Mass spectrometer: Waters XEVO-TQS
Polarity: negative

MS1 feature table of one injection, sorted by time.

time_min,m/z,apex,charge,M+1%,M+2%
20.17,195.068,4.0e6,-,-,-
20.22,326.305,4.5e6,-,-,-
20.22,198.717,4.3e6,-,-,-
20.22,278.933,4.0e6,-,-,-
20.22,185.080,3.7e6,-,-,-
20.26,178.614,4.4e6,-,-,-
20.26,325.921,4.3e6,-,-,-
20.26,427.001,4.2e6,-,-,-
20.26,185.016,4.2e6,-,-,-
20.26,284.182,4.1e6,-,-,-
20.26,258.895,3.9e6,-,-,-
20.26,234.760,3.5e6,-,-,-
20.26,258.703,3.4e6,-,-,-
20.26,284.438,3.0e6,-,-,-
20.31,259.023,4.6e6,-,-,-
20.31,325.793,4.6e6,-,-,-
20.31,314.526,4.6e6,-,-,-
20.31,219.075,3.2e6,-,-,-
20.35,227.014,5.2e6,-,-,-
20.35,241.482,4.9e6,-,-,-
20.35,353.128,4.6e6,-,-,-
20.35,351.016,3.8e6,-,-,-
20.35,307.228,2.9e6,-,-,-
20.39,315.103,4.4e6,-,-,-
20.39,170.740,4.3e6,-,-,-
20.39,226.950,4.2e6,-,-,-
20.39,138.088,3.2e6,-,-,-
20.39,138.216,2.9e6,-,-,-
20.44,311.838,4.2e6,-,-,-
20.44,292.569,4.1e6,-,-,-
20.44,352.808,4.1e6,-,-,-
20.44,115.040,4.0e6,-,-,-
20.44,306.972,3.1e6,-,-,-
20.48,337.316,5.2e6,-,-,-
20.48,315.167,5.1e6,-,-,-
20.48,294.745,4.9e6,-,-,-
20.48,339.621,4.6e6,-,-,-
20.48,326.113,4.4e6,-,-,-
20.48,352.872,4.2e6,-,-,-
20.48,62.347,3.7e6,-,-,-
20.48,421.047,3.1e6,-,-,-
20.53,137.832,4.2e6,-,-,-
20.53,257.423,4.1e6,-,-,-
20.53,311.902,4.0e6,-,-,-
20.53,426.553,3.1e6,-,-,-
20.53,366.763,2.8e6,-,-,-
20.57,168.563,4.9e6,-,-,-
20.57,238.793,4.8e6,-,-,-
20.57,338.533,4.0e6,-,-,-
20.61,185.208,4.6e6,-,-,-
20.61,238.985,4.6e6,-,-,-
20.61,265.425,4.5e6,-,-,-
20.61,143.082,4.5e6,-,-,-
20.61,283.862,4.0e6,-,-,-
20.61,197.436,3.5e6,-,-,-
20.66,268.882,5.2e6,-,-,-
20.66,326.369,5.0e6,-,-,-
20.66,114.784,3.7e6,-,-,-
20.66,295.193,3.6e6,-,-,-
20.66,420.919,3.5e6,-,-,-
20.70,314.590,4.8e6,-,-,-
20.70,350.952,4.7e6,-,-,-
20.70,241.930,4.4e6,-,-,-
20.70,281.301,4.3e6,-,-,-
20.70,283.926,4.1e6,-,-,-
20.70,267.538,3.2e6,-,-,-
20.75,171.316,4.8e6,-,-,-
20.75,312.158,4.7e6,-,-,-
20.75,326.305,4.2e6,-,-,-
20.75,226.886,3.9e6,-,-,-
20.79,114.976,5.1e6,-,-,-
20.79,241.994,5.0e6,-,-,-
20.79,171.380,3.8e6,-,-,-
20.79,294.937,3.5e6,-,-,-
20.79,185.080,3.2e6,-,-,-
20.79,267.602,3.0e6,-,-,-
20.83,233.352,4.5e6,-,-,-
20.83,294.873,4.2e6,-,-,-
20.83,184.888,3.7e6,-,-,-
20.88,242.314,3.8e6,-,-,-
20.88,224.901,3.3e6,-,-,-
20.92,306.908,4.2e6,-,-,-
20.92,239.113,4.1e6,-,-,-
20.92,278.805,4.1e6,-,-,-
20.92,225.221,3.9e6,-,-,-
20.92,278.997,3.6e6,-,-,-
20.92,241.674,3.5e6,-,-,-
20.97,297.370,4.9e6,-,-,-
20.97,325.857,3.8e6,-,-,-
21.01,312.286,4.6e6,-,-,-
21.01,283.734,4.3e6,-,-,-
21.01,156.591,3.9e6,-,-,-
21.01,226.822,3.4e6,-,-,-
21.05,242.122,4.9e6,-,-,-
21.05,169.331,4.2e6,-,-,-
21.10,258.063,3.9e6,-,-,-
21.10,456.895,3.2e6,-,-,-
21.14,254.542,5.3e6,-,-,-
21.14,184.952,4.4e6,-,-,-
21.14,326.241,4.0e6,-,-,-
21.14,137.832,3.6e6,-,-,-
21.18,283.990,4.3e6,-,-,-
21.18,227.078,4.1e6,-,-,-
21.18,295.257,3.8e6,-,-,-
21.23,292.569,4.5e6,-,-,-
21.23,185.144,4.4e6,-,-,-
21.23,265.361,4.2e6,-,-,-
21.23,294.809,4.1e6,-,-,-
21.23,253.133,4.1e6,-,-,-
21.23,235.016,3.5e6,-,-,-
21.23,456.767,3.3e6,-,-,-
21.23,114.592,3.2e6,-,-,-
21.23,396.914,3.2e6,-,-,-
21.27,293.337,3.9e6,-,-,-
21.27,283.798,3.5e6,-,-,-
21.32,118.561,3.8e6,-,-,-
21.36,62.347,4.2e6,-,-,-
21.36,155.310,3.9e6,-,-,-
21.36,135.463,3.8e6,-,-,-
21.36,154.478,3.6e6,-,-,-
21.36,351.208,3.2e6,-,-,-
21.36,253.069,3.1e6,-,-,-
21.40,198.781,5.0e6,-,-,-
21.40,293.273,4.9e6,-,-,-
21.40,179.254,4.8e6,-,-,-
21.40,257.423,4.5e6,-,-,-
21.40,179.318,3.7e6,-,-,-
21.40,351.080,3.3e6,-,-,-
21.40,137.896,3.1e6,-,-,-
21.45,216.642,4.3e6,-,-,-
21.45,184.824,4.3e6,-,-,-
21.45,184.760,3.9e6,-,-,-
21.45,220.612,3.8e6,-,-,-
21.45,178.550,3.2e6,-,-,-
21.49,114.720,4.1e6,-,-,-
21.49,267.858,3.3e6,-,-,-
21.54,337.380,4.7e6,-,-,-
21.54,227.014,4.4e6,-,-,-
21.54,221.316,4.0e6,-,-,-
21.54,306.972,4.0e6,-,-,-
21.54,279.125,3.9e6,-,-,-
21.54,241.674,3.8e6,-,-,-
21.54,325.985,3.8e6,-,-,-
21.54,297.370,3.6e6,-,-,-
21.54,184.888,3.5e6,-,-,-
21.54,293.401,3.4e6,-,-,-
21.54,143.210,3.2e6,-,-,-
21.54,257.807,3.0e6,-,-,-
21.58,185.080,4.4e6,-,-,-
21.58,115.168,4.2e6,-,-,-
21.62,314.654,4.9e6,-,-,-
21.62,226.950,4.6e6,-,-,-
21.62,265.425,4.1e6,-,-,-
21.62,314.398,3.8e6,-,-,-
21.62,311.646,3.8e6,-,-,-
21.62,248.780,3.7e6,-,-,-
21.62,143.274,3.5e6,-,-,-
21.62,233.352,3.5e6,-,-,-
21.62,344.934,3.5e6,-,-,-
21.67,352.872,4.2e6,-,-,-
21.71,198.845,4.3e6,-,-,-
21.71,115.104,4.3e6,-,-,-
21.71,353.064,4.0e6,-,-,-
21.71,170.676,4.0e6,-,-,-
21.71,295.065,3.4e6,-,-,-
21.71,225.157,3.2e6,-,-,-
21.71,200.958,3.2e6,-,-,-
21.76,353.128,4.9e6,-,-,-
21.76,265.361,4.6e6,-,-,-
21.76,241.802,4.3e6,-,-,-
21.76,242.058,4.2e6,-,-,-
21.76,168.563,4.1e6,-,-,-
21.76,278.997,4.1e6,-,-,-
21.76,242.314,3.5e6,-,-,-
21.80,119.329,4.9e6,-,-,-
21.80,312.414,3.5e6,-,-,-
21.80,297.434,3.5e6,-,-,-
21.84,269.202,4.8e6,-,-,-
21.84,143.018,4.6e6,-,-,-
21.84,281.301,4.3e6,-,-,-
21.89,306.844,4.4e6,-,-,-
21.89,226.886,3.8e6,-,-,-
21.89,284.054,3.8e6,-,-,-
21.89,325.921,3.7e6,-,-,-
21.89,135.463,3.5e6,-,-,-
21.89,344.998,3.4e6,-,-,-
21.89,306.780,3.4e6,-,-,-
21.89,323.041,2.9e6,-,-,-
21.93,269.330,4.4e6,-,-,-
21.93,238.921,4.4e6,-,-,-
21.93,239.177,4.3e6,-,-,-
21.93,227.334,3.9e6,-,-,-
21.98,95.192,4.8e6,-,-,-
21.98,311.838,4.3e6,-,-,-
21.98,284.246,4.2e6,-,-,-
21.98,225.221,4.0e6,-,-,-
21.98,114.656,4.0e6,-,-,-
21.98,239.113,3.9e6,-,-,-
21.98,315.167,3.9e6,-,-,-
22.02,456.703,3.5e6,-,-,-
22.06,296.730,4.8e6,-,-,-
22.06,140.521,4.5e6,-,-,-
22.06,351.016,4.0e6,-,-,-
22.11,326.305,4.3e6,-,-,-
22.11,284.182,3.6e6,-,-,-
22.19,312.222,4.7e6,-,-,-
22.19,267.922,3.7e6,-,-,-
22.19,94.744,3.4e6,-,-,-
22.19,223.044,2.6e6,-,-,-
22.24,199.037,4.2e6,-,-,-
22.24,184.952,3.9e6,-,-,-
22.24,325.857,3.6e6,-,-,-
22.24,350.760,3.2e6,-,-,-
22.28,226.822,5.0e6,-,-,-
22.28,325.793,4.6e6,-,-,-
22.28,336.612,4.5e6,-,-,-
22.28,294.937,3.9e6,-,-,-
22.33,311.966,4.8e6,-,-,-
22.33,242.122,4.6e6,-,-,-
22.33,227.206,4.6e6,-,-,-
22.33,115.040,4.4e6,-,-,-
22.33,185.016,4.0e6,-,-,-
22.33,351.208,3.5e6,-,-,-
22.33,241.930,3.4e6,-,-,-
22.33,198.781,3.4e6,-,-,-
22.33,232.327,3.3e6,-,-,-
22.37,173.300,4.7e6,-,-,-
22.37,196.476,4.4e6,-,-,-
22.37,118.561,3.8e6,-,-,-
22.37,340.837,3.0e6,-,-,-
22.41,171.316,4.1e6,-,-,-
22.41,311.646,3.9e6,-,-,-
22.41,284.374,3.7e6,-,-,-
22.46,279.061,4.7e6,-,-,-
22.46,76.561,4.3e6,-,-,-
22.46,323.105,4.2e6,-,-,-
22.46,225.157,3.8e6,-,-,-
22.46,199.165,3.7e6,-,-,-
22.46,294.873,3.3e6,-,-,-
22.50,337.444,4.8e6,-,-,-
22.50,268.050,4.4e6,-,-,-
22.50,297.434,4.1e6,-,-,-
22.50,184.888,4.1e6,-,-,-
22.50,296.666,4.0e6,-,-,-
22.50,143.146,4.0e6,-,-,-
22.50,185.144,4.0e6,-,-,-
22.50,239.241,3.7e6,-,-,-
22.50,404.724,3.4e6,-,-,-
22.50,241.802,3.4e6,-,-,-
22.50,257.487,3.2e6,-,-,-
22.55,297.370,5.0e6,-,-,-
22.59,156.591,4.3e6,-,-,-
22.59,309.149,4.1e6,-,-,-
22.59,213.121,3.6e6,-,-,-
22.63,269.330,3.1e6,-,-,-
22.68,311.902,4.9e6,-,-,-
22.68,115.168,4.9e6,-,-,-
22.68,314.718,4.7e6,-,-,-
22.68,312.158,3.8e6,-,-,-
22.68,268.882,3.6e6,-,-,-
22.68,170.676,3.5e6,-,-,-
22.68,426.937,3.5e6,-,-,-
22.72,267.602,3.9e6,-,-,-
22.72,227.398,3.4e6,-,-,-
22.72,213.185,3.3e6,-,-,-
22.77,224.965,4.9e6,-,-,-
22.77,240.650,4.4e6,-,-,-
22.77,311.774,3.7e6,-,-,-
22.77,267.666,3.5e6,-,-,-
22.77,284.118,3.5e6,-,-,-
22.81,241.482,4.7e6,-,-,-
22.81,281.301,4.3e6,-,-,-
22.81,312.414,4.1e6,-,-,-
22.81,284.182,4.1e6,-,-,-
22.81,353.000,4.0e6,-,-,-
22.81,62.347,3.8e6,-,-,-
22.81,339.813,3.4e6,-,-,-
22.81,284.374,3.2e6,-,-,-
22.85,284.246,4.4e6,-,-,-
22.85,114.848,4.3e6,-,-,-
22.85,114.912,4.3e6,-,-,-
22.85,143.018,3.7e6,-,-,-
22.85,137.896,3.7e6,-,-,-
22.85,140.521,3.7e6,-,-,-
22.90,242.122,4.7e6,-,-,-
22.90,115.040,3.8e6,-,-,-
22.90,340.261,3.6e6,-,-,-
22.90,138.024,3.3e6,-,-,-
22.90,283.798,3.0e6,-,-,-
22.94,169.331,4.8e6,-,-,-
22.94,178.614,4.5e6,-,-,-
22.94,221.252,4.2e6,-,-,-
22.94,114.784,4.1e6,-,-,-
22.94,352.808,4.0e6,-,-,-
22.94,353.128,3.7e6,-,-,-
22.94,297.370,3.3e6,-,-,-
22.99,284.310,4.9e6,-,-,-
22.99,314.526,4.1e6,-,-,-
22.99,239.305,4.0e6,-,-,-
22.99,314.975,3.7e6,-,-,-
22.99,292.569,3.6e6,-,-,-
22.99,94.744,3.5e6,-,-,-
22.99,227.334,2.9e6,-,-,-
23.03,268.818,4.3e6,-,-,-
23.03,268.754,4.2e6,-,-,-
23.03,242.250,3.0e6,-,-,-
23.07,225.093,4.4e6,-,-,-
23.07,239.177,4.1e6,-,-,-
23.07,336.612,4.0e6,-,-,-
23.07,314.654,3.6e6,-,-,-
23.07,340.005,3.3e6,-,-,-
23.07,294.809,3.2e6,-,-,-
23.07,323.041,2.9e6,-,-,-
23.12,267.922,3.4e6,-,-,-
23.12,352.872,3.3e6,-,-,-
23.12,143.146,3.1e6,-,-,-
23.16,279.125,4.8e6,-,-,-
23.16,340.389,4.0e6,-,-,-
23.16,252.941,3.2e6,-,-,-
23.25,279.061,4.7e6,-,-,-
23.25,242.058,4.2e6,-,-,-
23.25,241.866,3.7e6,-,-,-
23.25,351.080,3.6e6,-,-,-
23.25,94.872,3.3e6,-,-,-
23.25,323.169,3.1e6,-,-,-
23.29,76.625,4.4e6,-,-,-
23.29,314.462,4.1e6,-,-,-
23.29,278.741,2.9e6,-,-,-
23.38,185.144,4.6e6,-,-,-
23.38,114.912,4.0e6,-,-,-
23.38,118.625,3.7e6,-,-,-
23.42,312.286,4.3e6,-,-,-
23.42,173.300,3.7e6,-,-,-
23.42,184.824,3.5e6,-,-,-
23.47,156.655,5.2e6,-,-,-
23.47,136.296,4.6e6,-,-,-
23.47,281.365,4.4e6,-,-,-
23.47,77.201,4.1e6,-,-,-
23.47,171.380,3.9e6,-,-,-
23.47,253.261,3.8e6,-,-,-
23.47,226.822,3.8e6,-,-,-
23.47,240.650,3.7e6,-,-,-
23.47,309.213,3.7e6,-,-,-
23.47,213.185,3.4e6,-,-,-
23.47,118.561,3.2e6,-,-,-
23.47,143.274,3.0e6,-,-,-
23.47,294.937,2.6e6,-,-,-
23.51,254.542,4.7e6,-,-,-
23.51,340.197,4.3e6,-,-,-
23.51,135.463,3.8e6,-,-,-
23.51,340.069,3.8e6,-,-,-
23.51,264.593,3.5e6,-,-,-
23.51,137.768,3.1e6,-,-,-
23.51,278.933,2.8e6,-,-,-
23.51,364.907,2.8e6,-,-,-
23.56,313.118,4.4e6,-,-,-
23.56,340.325,4.3e6,-,-,-
23.56,281.237,4.2e6,-,-,-
23.56,267.602,3.2e6,-,-,-
23.56,351.144,3.0e6,-,-,-
23.60,337.380,5.2e6,-,-,-
23.60,314.590,5.0e6,-,-,-
23.60,269.138,4.6e6,-,-,-
23.60,221.316,4.1e6,-,-,-
23.60,339.877,3.7e6,-,-,-
23.60,267.666,3.3e6,-,-,-
23.60,293.401,2.8e6,-,-,-
23.64,220.804,5.0e6,-,-,-
23.64,154.478,3.9e6,-,-,-
23.64,184.696,3.1e6,-,-,-
23.64,257.999,3.0e6,-,-,-
23.69,199.101,4.3e6,-,-,-
23.69,340.133,4.0e6,-,-,-
23.69,283.926,4.0e6,-,-,-
23.69,134.055,3.6e6,-,-,-
23.69,323.105,3.5e6,-,-,-
23.69,241.930,3.5e6,-,-,-
23.69,119.329,3.5e6,-,-,-
23.69,295.065,3.4e6,-,-,-
23.73,312.094,4.2e6,-,-,-
23.73,337.444,4.0e6,-,-,-
23.73,283.734,4.0e6,-,-,-
23.73,171.316,4.0e6,-,-,-
23.73,338.533,4.0e6,-,-,-
23.73,292.569,3.6e6,-,-,-
23.73,353.192,3.4e6,-,-,-
23.78,268.050,4.5e6,-,-,-
23.78,311.902,4.0e6,-,-,-
23.78,293.273,3.7e6,-,-,-
23.78,284.182,3.1e6,-,-,-
23.82,134.119,4.4e6,-,-,-
23.82,169.331,3.9e6,-,-,-
23.82,351.208,3.9e6,-,-,-
23.82,340.389,3.9e6,-,-,-
23.82,326.818,3.6e6,-,-,-
23.86,224.901,4.3e6,-,-,-
23.86,114.848,4.2e6,-,-,-
23.86,238.985,4.0e6,-,-,-
23.86,294.873,3.9e6,-,-,-
23.86,198.781,3.9e6,-,-,-
